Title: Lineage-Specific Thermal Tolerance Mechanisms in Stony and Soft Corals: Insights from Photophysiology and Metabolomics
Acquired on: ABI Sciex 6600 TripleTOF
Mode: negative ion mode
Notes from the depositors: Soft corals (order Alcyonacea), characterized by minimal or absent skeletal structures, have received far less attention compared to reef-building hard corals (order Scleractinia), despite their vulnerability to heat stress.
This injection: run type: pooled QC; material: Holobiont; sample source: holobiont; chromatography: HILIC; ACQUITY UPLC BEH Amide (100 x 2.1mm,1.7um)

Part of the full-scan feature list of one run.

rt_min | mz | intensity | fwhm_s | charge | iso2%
0.51 | 193.062 | 1.7e7 | 4 | - | -
0.51 | 196.062 | 1.6e7 | 3 | - | -
0.51 | 470.255 | 1.5e7 | 5 | 1 | -
0.52 | 180.030 | 5.8e8 | 4 | 1 | -
0.52 | 226.072 | 4.1e8 | 4 | 1 | 2
0.52 | 230.093 | 2.4e8 | 3 | 1 | -
0.52 | 177.031 | 2.0e8 | 3 | 1 | -
0.52 | 223.072 | 1.8e8 | 3 | 1 | -
0.52 | 253.083 | 1.2e8 | 3 | 1 | -
0.52 | 596.436 | 1.0e8 | 2 | 1 | -
0.52 | 149.036 | 7.5e7 | 3 | 1 | -
0.52 | 380.110 | 7.1e7 | 3 | 1 | -
0.52 | 267.062 | 6.2e7 | 3 | - | -
0.52 | 624.205 | 5.7e7 | 4 | 1 | -
0.52 | 124.040 | 5.4e7 | 4 | - | -
0.52 | 184.052 | 4.2e7 | 3 | - | -
0.52 | 213.040 | 3.7e7 | 3 | - | -
0.52 | 223.036 | 3.1e7 | 4 | - | -
0.52 | 179.046 | 2.7e7 | 3 | - | -
0.52 | 334.068 | 2.1e7 | 4 | - | -
0.52 | 406.162 | 2.1e7 | 2 | - | -
0.52 | 205.160 | 1.9e7 | 3 | - | -
0.52 | 240.051 | 1.8e7 | 3 | - | -
0.52 | 178.051 | 1.5e7 | 4 | - | -
0.52 | 105.046 | 1.5e7 | 3 | - | -
0.53 | 460.103 | 6.9e7 | 2 | - | -
0.53 | 126.056 | 4.3e7 | 7 | - | -
0.53 | 631.193 | 4.2e7 | 2 | - | -
0.53 | 221.057 | 2.5e7 | 4 | - | -
0.53 | 231.078 | 2.1e7 | 3 | - | -
0.53 | 98.956 | 2.0e7 | 3 | - | -
0.53 | 290.115 | 1.9e7 | 5 | - | -
0.53 | 239.067 | 1.9e7 | 5 | - | -
0.53 | 334.202 | 1.9e7 | 3 | - | -
0.54 | 124.991 | 1.7e9 | 4 | 1 | 4
0.54 | 96.960 | 4.2e8 | 3 | - | -
0.54 | 189.067 | 2.3e8 | 3 | 1 | -
0.54 | 234.077 | 1.0e8 | 3 | 1 | -
0.54 | 233.057 | 9.1e7 | 3 | 1 | -
0.54 | 151.051 | 7.9e7 | 3 | 1 | -
0.54 | 438.152 | 6.8e7 | 3 | 1 | -
0.54 | 776.307 | 4.1e7 | 2 | - | -
0.54 | 572.436 | 2.1e7 | 3 | - | -
0.54 | 643.288 | 2.0e7 | 3 | - | -
0.54 | 545.156 | 2.0e7 | 3 | - | -
0.55 | 399.141 | 4.1e8 | 3 | 1 | 4
0.55 | 212.056 | 1.2e8 | 5 | 1 | -
0.55 | 486.250 | 1.1e8 | 3 | 1 | 7
0.55 | 524.189 | 9.9e7 | 3 | 1 | 6
0.55 | 424.136 | 5.6e7 | 3 | 1 | -
0.55 | 649.237 | 5.4e7 | 3 | 1 | -
0.55 | 492.163 | 5.2e7 | 3 | 1 | -
0.55 | 166.015 | 4.8e7 | 6 | 1 | -
0.55 | 209.093 | 2.5e7 | 2 | - | -
0.55 | 250.072 | 1.9e7 | 4 | - | -
0.55 | 446.121 | 1.7e7 | 3 | - | -
0.55 | 616.462 | 1.7e7 | 3 | 1 | -
0.56 | 308.089 | 3.1e9 | 3 | 1 | 2
0.56 | 376.115 | 7.1e7 | 2 | - | -
0.56 | 390.131 | 6.5e7 | 3 | - | -
0.56 | 385.125 | 5.3e7 | 3 | 1 | -
0.56 | 238.072 | 3.8e7 | 3 | - | -
0.56 | 175.051 | 3.1e7 | 3 | - | -
0.56 | 376.151 | 2.9e7 | 3 | - | -
0.56 | 142.051 | 2.7e7 | 5 | - | -
0.56 | 334.105 | 2.6e7 | 3 | - | -
0.56 | 253.047 | 2.4e7 | 3 | - | -
0.56 | 590.446 | 2.4e7 | 3 | 1 | -
0.56 | 249.088 | 2.3e7 | 3 | - | -
0.56 | 499.157 | 2.1e7 | 3 | - | -
0.56 | 510.173 | 1.8e7 | 3 | - | -
0.56 | 155.002 | 1.5e7 | 3 | - | -
0.57 | 170.046 | 9.8e8 | 3 | 1 | 1
0.57 | 110.976 | 2.0e8 | 3 | - | -
0.57 | 124.004 | 1.8e8 | 3 | 1 | -
0.57 | 367.115 | 1.3e8 | 3 | 1 | -
0.57 | 339.120 | 1.2e8 | 3 | 1 | -
0.57 | 156.067 | 1.1e8 | 7 | 1 | -
0.57 | 321.073 | 8.3e7 | 3 | - | -
0.57 | 124.040 | 4.9e7 | 7 | 1 | -
0.57 | 353.099 | 3.4e7 | 3 | 1 | -
0.57 | 369.131 | 3.2e7 | 3 | - | -
0.57 | 96.009 | 2.9e7 | 3 | - | -
0.57 | 220.061 | 2.6e7 | 4 | - | -
0.57 | 222.077 | 2.2e7 | 3 | - | -
0.57 | 604.462 | 2.2e7 | 3 | 1 | -
0.57 | 478.147 | 2.1e7 | 3 | - | -
0.57 | 602.447 | 1.9e7 | 5 | - | -
0.57 | 452.131 | 1.8e7 | 7 | 1 | -
0.57 | 192.030 | 1.8e7 | 4 | - | -
0.57 | 362.099 | 1.8e7 | 5 | 1 | -
0.57 | 337.104 | 1.6e7 | 4 | - | -
0.57 | 210.041 | 1.5e7 | 5 | - | -
0.58 | 294.073 | 9.5e8 | 3 | 1 | -
0.58 | 572.251 | 3.9e7 | 6 | 1 | -
0.58 | 588.430 | 3.2e7 | 3 | 1 | -
0.58 | 421.137 | 2.2e7 | 2 | - | -
0.58 | 249.153 | 2.1e7 | 3 | - | -
0.58 | 224.057 | 1.9e7 | 5 | - | -
0.58 | 307.057 | 1.7e7 | 3 | - | -
0.59 | 209.057 | 7.1e9 | 5 | 1 | 1
0.59 | 561.123 | 3.0e8 | 2 | 1 | -
0.59 | 182.046 | 1.3e8 | 4 | 1 | -
0.59 | 280.058 | 6.6e7 | 7 | 1 | -
0.59 | 210.054 | 6.2e7 | 4 | - | -
0.59 | 137.012 | 1.9e7 | 7 | - | -
0.61 | 789.555 | 6.2e7 | 3 | 1 | 22
0.62 | 270.062 | 2.1e7 | 9 | - | -
0.63 | 219.077 | 2.0e7 | 3 | - | -
0.63 | 224.093 | 2.0e7 | 5 | - | -
0.63 | 211.072 | 1.7e7 | 6 | - | -
0.63 | 313.104 | 1.7e7 | 5 | - | -
0.64 | 165.067 | 8.1e7 | 11 | - | -
0.64 | 491.142 | 4.3e7 | 4 | 1 | -
0.64 | 689.379 | 3.9e7 | 3 | - | -
0.64 | 509.087 | 2.6e7 | 3 | 1 | -
0.64 | 687.363 | 2.3e7 | 3 | - | -
0.64 | 819.530 | 1.5e7 | 5 | 1 | -
0.64 | 477.126 | 1.5e7 | 4 | - | -
0.65 | 405.278 | 5.3e9 | 3 | 1 | 3
0.65 | 403.262 | 3.4e9 | 3 | 1 | -
0.65 | 391.262 | 9.9e8 | 3 | 1 | 3
0.65 | 377.246 | 8.2e8 | 3 | 1 | 3
0.65 | 431.293 | 3.6e8 | 4 | 1 | -
0.65 | 417.278 | 3.2e8 | 4 | 1 | -
0.65 | 389.246 | 2.6e8 | 3 | 1 | -
0.65 | 503.326 | 1.8e8 | 3 | 1 | -
0.65 | 167.035 | 1.6e8 | 4 | 1 | -
0.65 | 419.294 | 1.6e8 | 3 | 1 | -
0.65 | 124.004 | 8.9e7 | 5 | - | -
0.65 | 433.310 | 7.7e7 | 2 | 1 | -
0.65 | 267.269 | 7.0e7 | 3 | 1 | -
0.65 | 400.125 | 6.6e7 | 6 | 1 | -
0.65 | 763.467 | 6.5e7 | 3 | - | -
0.65 | 213.077 | 6.3e7 | 4 | 1 | -
0.65 | 138.056 | 5.5e7 | 9 | - | -
0.65 | 149.036 | 4.6e7 | 5 | - | -
0.65 | 564.331 | 4.4e7 | 3 | 1 | -
0.65 | 408.243 | 3.6e7 | 3 | - | -
0.65 | 375.231 | 3.5e7 | 3 | 1 | -
0.65 | 293.114 | 3.5e7 | 5 | 1 | -
0.65 | 275.077 | 3.4e7 | 3 | - | -
0.65 | 550.315 | 3.3e7 | 3 | - | -
0.65 | 392.248 | 2.7e7 | 3 | - | -
0.65 | 198.041 | 2.6e7 | 16 | - | -
0.65 | 524.189 | 2.5e7 | 3 | - | -
0.65 | 531.357 | 2.5e7 | 3 | 1 | -
0.65 | 296.078 | 2.3e7 | 7 | - | -
0.65 | 237.052 | 2.1e7 | 4 | - | -
0.65 | 477.319 | 2.1e7 | 2 | - | -
0.65 | 152.996 | 1.9e7 | 3 | - | -
0.65 | 791.498 | 1.8e7 | 4 | - | -
0.65 | 435.289 | 1.7e7 | 2 | - | -
0.65 | 418.264 | 1.6e7 | 3 | - | -
0.65 | 401.246 | 1.6e7 | 3 | - | -
0.65 | 437.304 | 1.6e7 | 2 | - | -
0.66 | 240.088 | 8.1e7 | 5 | 1 | -
0.66 | 199.061 | 3.2e7 | 5 | - | -
0.66 | 227.202 | 3.2e7 | 3 | - | -
0.66 | 153.019 | 2.1e7 | 5 | - | -
0.66 | 317.212 | 2.0e7 | 3 | - | -
0.66 | 283.094 | 2.0e7 | 5 | - | -
0.66 | 273.186 | 1.7e7 | 3 | - | -
0.66 | 335.223 | 1.7e7 | 4 | - | -
0.66 | 319.228 | 1.5e7 | 3 | - | -
0.67 | 112.040 | 9.0e7 | 3 | - | -
0.67 | 226.072 | 6.1e7 | 5 | - | -
0.67 | 138.020 | 3.3e7 | 7 | - | -
0.67 | 165.031 | 1.8e7 | 6 | - | -
0.67 | 83.025 | 1.5e7 | 4 | - | -
0.68 | 116.929 | 2.4e7 | 6 | - | -
0.69 | 242.067 | 2.6e8 | 9 | 1 | -
0.69 | 227.056 | 5.4e7 | 5 | 1 | -
0.69 | 254.067 | 3.8e7 | 5 | 1 | -
0.69 | 92.025 | 1.9e7 | 12 | - | -
0.69 | 331.265 | 1.7e7 | 6 | 1 | -
0.69 | 215.056 | 1.5e7 | 6 | - | -
0.70 | 112.004 | 1.7e7 | 7 | - | -
0.72 | 150.056 | 4.4e7 | 10 | - | -
0.72 | 193.062 | 2.4e7 | 5 | - | -
0.73 | 303.233 | 3.8e8 | 7 | 1 | 3
0.73 | 561.123 | 1.3e8 | 4 | 1 | 5
0.73 | 789.555 | 1.6e7 | 3 | 1 | 24
0.73 | 149.987 | 1.6e7 | 5 | - | -
0.74 | 209.057 | 5.7e9 | 4 | 1 | -
0.74 | 228.051 | 6.3e7 | 4 | 1 | -
0.74 | 210.054 | 4.9e7 | 4 | - | -
0.74 | 327.233 | 3.2e7 | 5 | 1 | -
0.75 | 214.072 | 1.9e8 | 5 | 1 | -
0.75 | 301.217 | 1.2e8 | 5 | 1 | -
0.75 | 400.125 | 7.6e7 | 3 | 1 | 4
0.75 | 283.264 | 6.6e7 | 5 | 1 | -
0.75 | 281.249 | 5.7e7 | 5 | 1 | 3
0.75 | 184.062 | 2.8e7 | 4 | 1 | -
0.75 | 126.971 | 2.3e7 | 5 | - | -
0.75 | 241.083 | 2.0e7 | 7 | 1 | -
0.76 | 279.233 | 9.5e7 | 3 | 1 | 2
0.77 | 275.202 | 1.1e8 | 4 | 1 | -
0.77 | 277.217 | 1.0e8 | 4 | 1 | 3
0.77 | 194.046 | 4.7e7 | 13 | 1 | -
0.77 | 275.077 | 3.8e7 | 6 | 1 | -
0.77 | 293.114 | 3.4e7 | 4 | 1 | -
0.78 | 255.233 | 4.4e8 | 3 | 1 | 2
0.78 | 253.217 | 2.1e8 | 3 | 1 | -
0.78 | 85.004 | 1.1e8 | 12 | - | -
0.78 | 122.025 | 7.8e7 | 7 | 1 | -
0.78 | 116.929 | 2.5e7 | 3 | - | -
0.79 | 112.040 | 4.4e7 | 5 | - | -
0.79 | 135.945 | 4.3e7 | 20 | - | -
0.79 | 251.202 | 2.8e7 | 3 | 1 | -
0.79 | 97.029 | 1.9e7 | 4 | - | -
0.79 | 241.217 | 1.9e7 | 3 | - | -
0.80 | 249.186 | 2.7e7 | 3 | 1 | -
0.81 | 195.041 | 5.8e8 | 7 | 1 | 1
0.81 | 431.293 | 1.6e8 | 5 | 1 | 4
0.81 | 227.202 | 1.5e8 | 3 | 1 | -
0.81 | 165.067 | 3.3e7 | 6 | 1 | -
0.81 | 112.004 | 3.2e7 | 5 | 1 | -
0.81 | 225.186 | 2.7e7 | 3 | 1 | -
0.82 | 417.278 | 1.3e8 | 5 | 1 | 4
0.82 | 124.004 | 3.1e7 | 3 | 1 | -
0.82 | 317.212 | 3.0e7 | 3 | 1 | -
0.84 | 403.262 | 1.3e9 | 5 | 1 | 2
0.84 | 80.917 | 1.9e8 | 2 | - | -
0.84 | 78.919 | 1.8e8 | 2 | - | -
0.84 | 126.971 | 2.5e7 | 5 | - | -
0.84 | 313.104 | 2.1e7 | 5 | 1 | -
0.84 | 617.321 | 1.9e7 | 4 | 1 | 8
0.84 | 267.269 | 1.5e7 | 5 | 1 | -
0.85 | 389.246 | 8.3e7 | 5 | 1 | -
0.85 | 116.929 | 3.1e7 | 5 | - | -
0.85 | 273.186 | 2.3e7 | 3 | 1 | -
0.85 | 199.170 | 1.9e7 | 3 | - | -
0.86 | 106.981 | 5.9e7 | 3 | - | -
0.86 | 224.024 | 4.6e7 | 11 | - | -
0.86 | 339.120 | 1.5e7 | 5 | 1 | -
0.87 | 276.983 | 2.1e7 | 3 | 1 | 98
0.90 | 80.917 | 2.8e9 | 5 | - | -
0.91 | 78.919 | 2.6e9 | 7 | - | -
0.91 | 126.970 | 2.4e7 | 5 | - | -
0.92 | 160.843 | 2.7e7 | 5 | - | -
0.92 | 240.752 | 2.2e7 | 8 | - | -
0.92 | 238.754 | 2.2e7 | 7 | - | -
0.95 | 80.917 | 2.6e9 | 6 | - | -
0.95 | 180.842 | 6.9e7 | 9 | - | -
0.95 | 178.844 | 6.3e7 | 9 | - | -
0.96 | 292.978 | 2.7e8 | 5 | 1 | 99
0.96 | 122.976 | 2.2e7 | 3 | - | -
0.96 | 78.916 | 1.6e7 | 6 | - | -
0.97 | 126.970 | 2.2e7 | 3 | - | -
0.98 | 266.981 | 1.7e7 | 5 | - | -
0.99 | 78.919 | 2.0e9 | 2 | - | -
0.99 | 264.983 | 1.5e7 | 5 | 1 | -
1.03 | 116.929 | 3.8e7 | 5 | - | -
1.03 | 126.970 | 2.6e7 | 7 | - | -
1.05 | 275.077 | 3.4e7 | 7 | 1 | -
1.05 | 92.025 | 1.9e7 | 5 | - | -
1.06 | 210.008 | 6.2e7 | 10 | 1 | 7
1.06 | 135.945 | 6.0e7 | 14 | - | -
1.06 | 335.223 | 5.1e7 | 7 | 1 | 3
1.06 | 137.941 | 2.4e7 | 16 | - | -
1.06 | 177.034 | 2.0e7 | 9 | 1 | -
1.06 | 408.243 | 1.8e7 | 8 | 1 | -
1.09 | 182.997 | 2.6e7 | 9 | - | -
1.09 | 564.331 | 1.8e7 | 9 | 1 | -
1.10 | 433.309 | 4.5e7 | 8 | 1 | 5
1.10 | 194.046 | 2.7e7 | 13 | - | -
1.10 | 150.056 | 2.7e7 | 12 | 1 | -
1.10 | 365.270 | 2.3e7 | 6 | 1 | -
1.11 | 419.293 | 8.2e7 | 8 | 1 | 5
1.12 | 83.025 | 2.2e7 | 7 | - | -
1.12 | 819.530 | 1.8e7 | 12 | 1 | 18
1.13 | 405.278 | 2.8e9 | 8 | 1 | 3
1.13 | 619.337 | 9.8e7 | 6 | 1 | 8
1.13 | 195.041 | 8.6e7 | 10 | 1 | -
1.13 | 553.269 | 7.3e7 | 19 | 1 | -
1.13 | 122.025 | 6.0e7 | 10 | - | -
1.13 | 149.995 | 4.6e7 | 97 | 1 | 11
1.13 | 126.970 | 2.5e7 | 10 | - | -
1.13 | 524.189 | 1.7e7 | 9 | 1 | -
1.14 | 391.262 | 4.9e8 | 9 | 1 | 3
1.14 | 377.246 | 3.4e8 | 10 | 1 | 4
1.14 | 85.004 | 1.1e8 | 23 | - | -
1.14 | 122.976 | 6.8e7 | 42 | 1 | 7
1.14 | 87.009 | 2.6e7 | 5 | - | -
1.14 | 605.321 | 2.0e7 | 9 | - | -
1.14 | 101.024 | 1.8e7 | 6 | - | -
1.15 | 791.499 | 1.6e7 | 13 | 1 | -
1.20 | 169.051 | 4.6e7 | 15 | - | -
1.20 | 117.019 | 2.0e7 | 3 | - | -
1.23 | 591.306 | 2.1e7 | 11 | 1 | 7
1.28 | 331.078 | 2.1e8 | 7 | 1 | 3
1.28 | 87.009 | 5.2e7 | 10 | 1 | -
1.28 | 276.047 | 4.0e7 | 9 | 1 | 4
1.28 | 101.024 | 3.6e7 | 9 | 1 | -
1.28 | 117.019 | 3.3e7 | 14 | - | -
1.28 | 249.028 | 2.7e7 | 7 | 1 | 34
1.28 | 186.041 | 2.2e7 | 9 | 1 | -
1.28 | 141.019 | 1.7e7 | 15 | - | -
1.28 | 428.131 | 1.5e7 | 8 | 1 | -
1.30 | 765.483 | 6.5e7 | 15 | 1 | 15
1.31 | 763.468 | 5.5e7 | 15 | 1 | -
1.32 | 214.072 | 4.6e7 | 17 | - | -
1.32 | 126.971 | 2.4e7 | 24 | - | -
1.32 | 138.056 | 2.1e7 | 22 | - | -
1.33 | 89.024 | 7.0e7 | 19 | - | -
1.33 | 306.083 | 1.5e7 | 20 | 1 | -
1.36 | 92.025 | 2.4e7 | 18 | - | -
1.37 | 664.428 | 1.6e7 | 11 | 1 | 10
1.45 | 159.030 | 6.6e7 | 13 | 1 | -
1.54 | 503.326 | 7.6e7 | 9 | 1 | 6
1.54 | 163.018 | 6.2e7 | 15 | 1 | 5
1.54 | 136.007 | 5.8e7 | 15 | - | -
1.54 | 124.004 | 4.6e7 | 15 | 1 | -
1.54 | 111.020 | 3.6e7 | 5 | 1 | -
1.54 | 476.315 | 2.2e7 | 12 | 1 | 5
1.55 | 85.004 | 1.0e8 | 5 | - | -
1.59 | 85.004 | 1.2e8 | 4 | - | -
1.59 | 116.929 | 4.8e7 | 71 | - | -
1.59 | 92.025 | 2.6e7 | 17 | - | -
1.59 | 83.025 | 2.4e7 | 30 | - | -
1.63 | 399.141 | 7.5e7 | 14 | 1 | 3
1.66 | 75.009 | 4.2e7 | 3 | - | -
1.66 | 103.004 | 2.1e7 | 3 | - | -
1.67 | 85.004 | 1.0e8 | 8 | - | -
1.73 | 75.009 | 9.7e7 | 4 | - | -
1.73 | 544.386 | 1.6e7 | 11 | 1 | -
1.74 | 648.397 | 3.1e7 | 6 | 1 | -
1.74 | 126.971 | 2.0e7 | 49 | - | -
1.76 | 75.009 | 9.4e7 | 3 | - | -
1.76 | 103.004 | 4.6e7 | 9 | - | -
1.83 | 385.125 | 2.0e7 | 24 | 1 | -
1.93 | 95.952 | 3.0e7 | 3 | - | -
1.94 | 292.068 | 9.4e8 | 7 | 1 | 2
1.94 | 103.004 | 3.9e8 | 5 | 1 | 1
1.94 | 224.033 | 2.2e8 | 10 | 1 | 31
1.94 | 75.009 | 1.1e8 | 15 | 1 | 1
1.94 | 251.052 | 4.1e7 | 9 | 1 | -
1.94 | 113.024 | 3.8e7 | 4 | - | -
1.94 | 886.626 | 1.7e7 | 7 | 1 | 15
1.95 | 188.057 | 2.8e7 | 9 | 1 | -
1.95 | 782.616 | 1.6e7 | 7 | 1 | 22
1.96 | 196.065 | 1.7e8 | 7 | 1 | 5
1.96 | 161.046 | 7.3e7 | 10 | 1 | -
1.96 | 300.076 | 6.0e7 | 7 | 1 | 5
1.96 | 95.952 | 3.5e7 | 5 | - | -
1.96 | 231.062 | 3.5e7 | 9 | 1 | 3
1.96 | 305.176 | 3.5e7 | 3 | 1 | -
1.96 | 204.051 | 2.0e7 | 9 | 1 | -
1.96 | 287.165 | 1.6e7 | 3 | 1 | -
1.97 | 574.433 | 4.0e7 | 5 | 1 | 7
1.97 | 71.014 | 3.2e7 | 6 | 1 | -
1.97 | 143.035 | 3.1e7 | 11 | 1 | -
1.97 | 221.067 | 2.7e7 | 9 | 1 | -
1.97 | 678.444 | 2.0e7 | 7 | 1 | 9
1.97 | 248.079 | 1.9e7 | 15 | 1 | -
1.97 | 136.991 | 1.9e7 | 7 | - | -
1.97 | 96.960 | 1.8e7 | 9 | - | -
1.97 | 73.029 | 1.5e7 | 7 | - | -
1.98 | 101.024 | 8.5e7 | 11 | 1 | -
1.98 | 113.024 | 4.1e7 | 3 | - | -
1.99 | 97.029 | 1.4e7 | 4 | - | -
2.00 | 182.049 | 1.8e8 | 9 | 1 | 5
2.00 | 560.417 | 2.7e7 | 4 | 1 | 8
2.00 | 650.413 | 2.2e7 | 7 | 1 | 11
2.00 | 306.120 | 1.5e7 | 9 | 1 | -
2.01 | 726.553 | 2.5e7 | 4 | 1 | 13
2.01 | 305.088 | 2.2e7 | 11 | 1 | -
2.02 | 505.341 | 2.3e7 | 8 | 1 | 4
2.04 | 546.401 | 1.8e8 | 5 | 1 | 7
2.05 | 212.002 | 9.7e7 | 17 | 1 | 5
2.06 | 215.002 | 1.5e8 | 16 | 1 | 4
2.06 | 94.981 | 8.9e7 | 15 | - | -
2.06 | 532.386 | 1.9e7 | 5 | 1 | -
2.07 | 245.013 | 5.0e7 | 16 | 1 | 6
2.07 | 166.018 | 2.9e7 | 20 | 1 | 5
2.08 | 242.013 | 3.7e7 | 15 | 1 | 5
2.08 | 193.029 | 2.5e7 | 18 | - | -
2.08 | 103.015 | 1.6e7 | 86 | - | -
2.09 | 274.003 | 1.6e7 | 19 | 1 | -
2.10 | 230.013 | 1.8e7 | 18 | - | -
2.11 | 184.025 | 4.7e7 | 6 | 1 | -
2.12 | 85.004 | 1.2e8 | 22 | - | -
2.17 | 92.025 | 3.1e7 | 14 | - | -
2.19 | 85.004 | 1.2e8 | 5 | - | -
2.21 | 680.514 | 2.6e7 | 5 | 1 | 15
2.25 | 83.025 | 2.8e7 | 25 | - | -
2.28 | 92.025 | 3.3e7 | 8 | - | -
2.34 | 92.025 | 3.6e7 | 3 | - | -
2.37 | 854.628 | 4.8e7 | 5 | 1 | 14
2.37 | 780.592 | 3.9e7 | 5 | 1 | 12
2.37 | 696.509 | 3.1e7 | 3 | 1 | 11
2.37 | 837.613 | 3.0e7 | 5 | 1 | 16
2.38 | 750.545 | 4.4e7 | 5 | 1 | -
2.38 | 840.614 | 1.6e7 | 5 | 1 | -
2.39 | 480.381 | 7.0e7 | 4 | 1 | 5
2.39 | 453.370 | 3.6e7 | 4 | 1 | 5
2.39 | 752.559 | 1.7e7 | 5 | 1 | 12
2.39 | 826.598 | 1.6e7 | 5 | 1 | 11
2.40 | 85.004 | 1.3e8 | 3 | - | -
